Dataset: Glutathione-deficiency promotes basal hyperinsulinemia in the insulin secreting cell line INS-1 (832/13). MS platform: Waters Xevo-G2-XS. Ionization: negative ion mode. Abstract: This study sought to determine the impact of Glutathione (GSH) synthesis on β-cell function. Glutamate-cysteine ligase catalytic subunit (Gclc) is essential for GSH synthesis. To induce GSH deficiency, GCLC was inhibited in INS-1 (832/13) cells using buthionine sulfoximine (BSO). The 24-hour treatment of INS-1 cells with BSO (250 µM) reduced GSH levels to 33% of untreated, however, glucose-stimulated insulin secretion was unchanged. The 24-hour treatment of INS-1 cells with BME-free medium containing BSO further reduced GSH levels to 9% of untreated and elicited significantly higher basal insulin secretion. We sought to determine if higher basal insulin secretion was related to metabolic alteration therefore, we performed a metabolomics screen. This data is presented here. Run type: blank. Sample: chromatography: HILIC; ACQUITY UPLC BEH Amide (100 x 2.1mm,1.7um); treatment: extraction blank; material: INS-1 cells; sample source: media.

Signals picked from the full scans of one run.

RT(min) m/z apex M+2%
0.35 248.977 8.3e4 -
0.35 398.941 1.9e5 3
0.35 387.161 1.0e5 -
0.36 239.071 3.2e5 -
0.36 433.143 4.5e4 6
0.38 368.980 1.8e6 -
0.39 346.978 2.3e6 -
0.39 280.986 5.4e5 -
0.39 347.318 4.9e4 -
0.39 421.230 1.3e6 4
0.39 321.215 2.3e5 -
0.39 307.199 8.5e4 -
0.39 421.439 5.6e4 -
0.39 226.021 5.4e4 -
0.39 222.079 4.2e4 -
0.40 187.009 1.9e6 3
0.40 293.183 1.6e6 3
0.40 337.208 1.8e5 -
0.40 395.264 8.9e4 -
0.40 107.050 5.1e4 -
0.40 409.280 4.6e4 -
0.40 187.258 4.4e4 -
0.41 309.178 4.0e5 -
0.41 279.166 1.2e5 -
0.41 661.446 5.2e4 9
0.41 265.153 3.1e6 6
0.41 465.309 1.5e5 -
0.42 474.697 1.7e5 -
0.42 969.570 1.0e5 16
0.42 761.429 4.5e4 13
0.42 554.255 3.9e4 -
0.42 473.292 5.6e6 -
0.42 474.294 3.1e6 1
0.42 473.504 8.8e5 -
0.42 473.788 2.4e5 -
0.42 474.514 2.2e5 -
0.42 473.616 1.8e5 -
0.42 474.795 1.7e5 -
0.42 457.257 1.3e5 -
0.42 558.266 6.2e4 5
0.43 353.209 3.1e5 -
0.43 239.071 1.8e5 -
0.43 425.262 9.2e4 -
0.43 397.230 2.6e5 5
0.43 209.087 5.1e4 -
0.44 250.148 1.2e6 -
0.44 367.235 7.5e4 5
0.44 469.289 6.5e4 -
0.44 365.144 6.3e4 -
0.44 461.228 5.7e4 -
0.45 339.210 5.8e6 -
0.45 340.207 2.6e6 -
0.45 339.388 7.6e5 -
0.45 341.205 7.2e5 -
0.45 226.021 1.6e5 -
0.45 340.546 1.3e5 -
0.45 441.256 1.3e5 7
0.45 687.381 1.2e5 14
0.45 407.192 7.5e4 -
0.45 342.204 4.9e4 -
0.45 327.188 1.8e6 -
0.45 325.369 1.8e6 9
0.45 325.604 4.3e5 -
0.45 326.524 2.4e5 -
0.45 673.367 2.3e5 11
0.45 417.218 2.0e5 5
0.45 327.517 1.2e5 -
0.45 249.154 6.7e4 -
0.45 328.704 5.5e4 -
0.45 329.707 4.5e4 -
0.46 325.194 7.0e6 -
0.46 326.194 4.1e6 -
0.46 183.015 6.9e5 3
0.46 659.350 2.2e5 12
0.46 249.151 6.9e4 -
0.46 393.175 6.4e4 -
0.46 119.050 4.7e4 -
0.46 489.283 4.4e4 -
0.46 277.148 4.4e4 -
0.46 403.208 4.0e4 -
0.46 513.317 3.8e4 -
0.46 312.177 4.0e6 -
0.46 311.350 1.5e6 -
0.46 313.171 1.4e6 -
0.46 312.345 6.0e5 -
0.46 311.578 3.7e5 -
0.46 645.334 1.4e5 14
0.46 197.030 1.0e5 -
0.46 505.255 9.0e4 10
0.47 311.177 7.1e6 -
0.47 298.161 1.9e6 -
0.47 1175.792 2.8e5 24
0.47 485.284 7.5e4 7
0.47 298.475 7.2e4 -
0.47 631.318 7.1e4 13
0.47 1173.777 5.5e4 -
0.47 297.161 5.5e6 -
0.47 299.156 5.2e5 1
0.47 337.189 6.7e4 -
0.47 969.622 5.3e4 39
